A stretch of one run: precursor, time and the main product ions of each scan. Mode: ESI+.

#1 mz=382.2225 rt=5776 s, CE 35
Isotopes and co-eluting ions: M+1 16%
147.1177, 8; 153.0778, 9; 170.2209, 9; 185.9559, 7; 187.1188, 7; 224.1686, 12; 264.2236, 7; 283.9370, 7; 322.0907, 13; 323.1999, 9; 326.3472, 9; 327.3114, 17; 336.3322, 8; 351.1363, 14; 354.3819, 10; 362.7091, 11; 364.2258, 100; 365.1611, 8

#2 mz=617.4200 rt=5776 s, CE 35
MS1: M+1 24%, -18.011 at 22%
275.1162, 14; 281.3102, 9; 312.3125, 9; 333.9918, 8; 380.3611, 12; 393.2562, 8; 395.1923, 9; 428.9737, 10; 432.5308, 29; 472.3164, 10; 490.4977, 10; 508.3883, 11; 526.4526, 12; 560.5306, 15; 564.5346, 14; 576.4654, 10; 582.0835, 32; 600.5174, 100

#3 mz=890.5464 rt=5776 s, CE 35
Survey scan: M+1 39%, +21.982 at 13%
416.7963, 10; 471.1838, 8; 472.9510, 8; 477.6530, 12; 481.4785, 9; 494.2863, 16; 499.3337, 16; 531.4064, 100; 616.4819, 8; 623.0259, 8; 674.9129, 22; 675.5211, 10; 683.6940, 37; 693.0229, 8; 756.4568, 13; 794.2952, 14; 805.6323, 12; 871.7837, 22

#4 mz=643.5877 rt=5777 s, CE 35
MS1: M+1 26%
323.1183, 12; 391.1853, 12; 397.6845, 11; 399.1880, 11; 429.1653, 25; 435.4071, 12; 441.2672, 13; 452.8055, 11; 455.4527, 20; 511.5414, 19; 512.7314, 11; 555.4882, 13; 569.2747, 12; 583.6310, 13; 598.6144, 11; 624.3680, 11; 625.3126, 100; 626.3243, 38

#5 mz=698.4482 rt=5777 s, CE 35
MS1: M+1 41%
313.1924, 2; 391.3885, 3; 409.2513, 3; 483.4119, 7; 501.3758, 100; 519.3093, 2; 609.3873, 2; 627.3563, 6; 645.3795, 31; 662.9119, 8; 663.6048, 3; 679.6730, 2; 680.6707, 4

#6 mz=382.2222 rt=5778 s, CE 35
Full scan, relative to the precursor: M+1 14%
119.0952, 15; 184.1384, 9; 205.1020, 10; 214.1928, 42; 215.2706, 10; 237.9542, 9; 256.2738, 16; 268.2059, 11; 296.2128, 13; 305.2939, 10; 327.1135, 20; 338.0800, 15; 339.2200, 12; 350.7431, 20; 363.2537, 33; 364.0602, 100; 365.0849, 89; 367.1511, 9

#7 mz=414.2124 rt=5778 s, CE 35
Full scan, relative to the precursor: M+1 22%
146.8312, 26; 170.0289, 14; 192.2169, 32; 234.2963, 15; 280.1220, 23; 300.9905, 20; 310.2397, 50; 322.7480, 21; 339.8611, 37; 341.1524, 31; 352.3863, 35; 354.1811, 38; 365.4442, 49; 368.4466, 31; 370.9899, 18; 379.3104, 15; 395.4784, 91; 396.4283, 100

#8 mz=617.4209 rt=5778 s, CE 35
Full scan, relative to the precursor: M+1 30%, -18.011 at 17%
285.1870, 8; 297.3251, 21; 347.2003, 12; 360.9702, 13; 364.2343, 13; 378.1519, 10; 448.2839, 10; 458.4256, 8; 470.3035, 9; 480.2236, 8; 500.3069, 9; 506.2255, 20; 556.7830, 10; 572.4759, 9; 576.6821, 13; 582.3158, 44; 600.3807, 100; 601.2598, 18

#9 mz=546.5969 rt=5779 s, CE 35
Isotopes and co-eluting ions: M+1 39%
291.1942, 4; 294.3497, 30; 297.3507, 78; 335.1067, 3; 349.2041, 5; 415.2505, 5; 450.5361, 4; 471.4669, 6; 488.2689, 5; 489.1113, 5; 489.8393, 4; 502.5627, 8; 503.5410, 5; 510.5494, 16; 511.3714, 7; 528.4839, 17; 529.2094, 100; 544.8222, 4

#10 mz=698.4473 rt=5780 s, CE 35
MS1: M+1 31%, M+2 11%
409.3928, 5; 483.4313, 7; 501.4647, 100; 519.2476, 5; 627.5250, 3; 645.3060, 32; 663.2397, 13; 679.5072, 4; 680.2090, 4

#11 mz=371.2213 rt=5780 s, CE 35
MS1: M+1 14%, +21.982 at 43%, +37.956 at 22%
133.0814, 14; 177.1064, 13; 180.8903, 14; 189.0312, 18; 203.1726, 11; 239.1168, 18; 249.0634, 12; 252.9615, 10; 279.3295, 12; 296.2377, 9; 297.1798, 19; 310.2075, 16; 325.2499, 20; 329.1905, 11; 335.2503, 10; 352.3974, 53; 353.2918, 100; 355.0639, 32

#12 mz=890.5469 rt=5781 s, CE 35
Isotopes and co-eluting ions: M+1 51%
313.6878, 25; 376.0811, 12; 387.0673, 16; 403.4175, 11; 417.4859, 22; 484.4143, 22; 489.7917, 11; 513.6176, 15; 531.4695, 100; 642.5968, 15; 648.6597, 16; 657.1994, 24; 675.4349, 16; 708.5200, 18; 716.0817, 13; 830.5334, 15; 854.3823, 28; 872.4172, 55

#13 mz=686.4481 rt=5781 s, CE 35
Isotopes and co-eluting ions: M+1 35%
244.8410, 3; 310.0405, 4; 445.7755, 4; 459.8997, 3; 466.3280, 4; 471.3845, 14; 489.3656, 100; 507.3370, 29; 532.8963, 4; 595.8500, 7; 626.9444, 5; 632.9721, 12; 633.6246, 23; 643.1872, 7; 650.4560, 3; 651.1808, 19; 667.5402, 12; 668.3851, 10

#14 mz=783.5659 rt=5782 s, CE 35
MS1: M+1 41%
357.4187, 6; 408.2530, 7; 437.0493, 7; 440.1682, 7; 483.2356, 6; 503.3301, 100; 520.8153, 26; 521.5204, 22; 528.3922, 5; 571.3915, 7; 600.9561, 5; 641.7286, 8; 648.5648, 13; 694.5964, 12; 713.7672, 5; 719.2707, 6; 720.1179, 6; 722.2062, 5

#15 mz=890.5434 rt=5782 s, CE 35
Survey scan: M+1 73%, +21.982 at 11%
437.2593, 26; 447.3754, 22; 466.4675, 24; 513.4271, 34; 531.2220, 100; 531.8461, 53; 557.5348, 25; 567.5245, 20; 615.4708, 21; 636.2043, 39; 660.6051, 39; 663.5917, 20; 675.4530, 63; 693.2926, 44; 745.2290, 22; 772.8699, 43; 846.2092, 26; 854.4323, 40

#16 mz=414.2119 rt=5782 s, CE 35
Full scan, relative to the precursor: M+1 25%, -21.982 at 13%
133.0438, 15; 139.0406, 11; 152.8679, 16; 164.2001, 19; 169.9942, 18; 230.8982, 16; 239.1628, 15; 240.9370, 19; 282.0169, 11; 301.2595, 14; 308.2632, 17; 352.3342, 11; 354.1856, 20; 370.3078, 11; 379.1680, 11; 395.4294, 89; 396.3641, 100; 398.9375, 32

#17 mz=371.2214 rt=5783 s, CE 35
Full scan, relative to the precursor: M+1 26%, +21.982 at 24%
122.9754, 9; 133.1052, 12; 161.1916, 7; 177.1294, 8; 190.8983, 7; 213.1227, 6; 220.9266, 6; 239.0543, 14; 282.8671, 7; 296.9565, 10; 310.2451, 8; 313.3146, 8; 315.1385, 7; 326.2959, 19; 329.1292, 6; 343.3279, 10; 353.1685, 100; 355.1376, 80

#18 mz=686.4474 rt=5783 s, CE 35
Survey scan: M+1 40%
229.0631, 4; 291.9206, 5; 375.2502, 5; 389.6993, 4; 433.3288, 4; 471.4315, 16; 478.1866, 5; 481.5335, 11; 489.4455, 100; 501.3840, 5; 507.4100, 25; 615.4152, 6; 633.4123, 30; 651.1340, 11; 655.1740, 3; 667.4274, 8; 668.2979, 7; 669.1982, 4

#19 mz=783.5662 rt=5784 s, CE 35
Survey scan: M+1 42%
339.3522, 7; 449.5285, 21; 452.7306, 5; 503.4589, 83; 521.3511, 100; 557.7891, 6; 559.5151, 8; 593.5768, 6; 621.2286, 10; 629.4647, 7; 637.3466, 9; 651.3884, 7; 663.7170, 5; 681.1610, 8; 722.5129, 7; 750.1391, 7; 765.4690, 14; 766.7906, 20

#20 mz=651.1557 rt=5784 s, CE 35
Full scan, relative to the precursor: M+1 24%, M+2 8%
271.0997, 100; 433.0643, 5; 475.0059, 3; 519.1153, 67; 565.1971, 7

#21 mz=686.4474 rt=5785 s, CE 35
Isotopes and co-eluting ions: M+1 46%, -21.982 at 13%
293.2010, 4; 403.1732, 3; 449.3022, 7; 467.2791, 3; 471.4233, 23; 489.4323, 100; 506.0782, 3; 507.3695, 35; 518.3955, 3; 603.7295, 3; 609.8004, 3; 624.5582, 7; 627.7534, 4; 628.8659, 3; 633.2350, 25; 650.8351, 7; 651.4357, 6; 668.3740, 18

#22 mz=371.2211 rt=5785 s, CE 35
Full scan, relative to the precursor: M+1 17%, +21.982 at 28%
137.1233, 8; 150.9577, 9; 160.9238, 13; 182.9273, 7; 211.9167, 8; 255.1905, 12; 259.1890, 8; 287.1422, 7; 297.0663, 18; 313.0751, 9; 324.3138, 8; 327.1183, 10; 329.3570, 7; 339.1146, 11; 343.2765, 13; 352.3785, 33; 353.2302, 100; 355.1361, 44

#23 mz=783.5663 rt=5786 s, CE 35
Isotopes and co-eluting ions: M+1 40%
371.0153, 12; 372.7581, 9; 421.2455, 17; 423.1969, 12; 436.0683, 10; 437.3102, 18; 491.4468, 8; 495.3771, 15; 497.3695, 12; 503.2305, 100; 521.4249, 59; 555.2936, 8; 580.8342, 12; 593.5246, 13; 615.1841, 14; 689.7074, 9; 709.1987, 9; 765.3984, 17

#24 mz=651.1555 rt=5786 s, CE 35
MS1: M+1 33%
271.0617, 100; 403.2309, 2; 433.0054, 6; 475.0248, 4; 501.2373, 2; 519.1241, 62; 564.9904, 7; 632.5621, 2

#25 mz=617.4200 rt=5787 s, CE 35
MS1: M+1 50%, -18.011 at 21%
219.2068, 9; 219.9741, 7; 224.1488, 7; 248.0848, 7; 363.0705, 8; 380.2921, 15; 390.6826, 7; 428.1665, 7; 432.3461, 25; 498.4213, 8; 514.0441, 8; 524.6757, 13; 560.6236, 7; 562.5677, 9; 576.5986, 8; 582.5809, 28; 600.3786, 100; 601.2283, 13

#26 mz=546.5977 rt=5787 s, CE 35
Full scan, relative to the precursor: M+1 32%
296.3229, 100; 528.5713, 4; 529.3751, 14

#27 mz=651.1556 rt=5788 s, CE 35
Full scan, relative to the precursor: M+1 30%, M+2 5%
271.0395, 100; 433.1712, 4; 475.1054, 3; 519.0637, 57; 565.0747, 5; 633.3453, 3

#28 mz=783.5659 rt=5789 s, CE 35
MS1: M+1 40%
337.3221, 33; 391.1378, 55; 417.3658, 61; 427.2512, 37; 443.4089, 47; 493.5699, 31; 495.1703, 49; 504.5609, 52; 505.5206, 35; 507.4621, 41; 625.8236, 33; 643.6620, 79; 673.9116, 39; 693.1263, 31; 725.3484, 39; 749.4490, 35; 755.4510, 55; 767.6019, 100

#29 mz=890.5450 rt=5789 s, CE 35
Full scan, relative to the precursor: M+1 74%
463.4003, 49; 489.3242, 47; 531.7429, 45; 532.4075, 100; 540.2714, 26; 579.5442, 33; 676.4906, 32; 681.6129, 64; 688.3588, 26; 733.3168, 23; 757.3091, 34; 769.5225, 24; 804.3130, 36; 805.3749, 26; 809.2673, 24; 838.6822, 42; 855.5187, 32; 873.4734, 32

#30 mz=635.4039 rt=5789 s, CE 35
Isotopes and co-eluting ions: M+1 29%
361.2084, 3; 493.3464, 100; 537.4412, 3; 575.4833, 2; 591.1526, 2; 617.3936, 85; 618.3969, 3

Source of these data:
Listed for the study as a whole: Petroselinum crispum, blank sample
Instrument: LTQ-FT (Thermo Fisher Scientific)
This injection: tissue: shoot; cultivar: Paramount; treatment: greenhouse grown, 15N labeled; organism: Petroselinum crispum
Dataset: LC-MS analysis of parsley
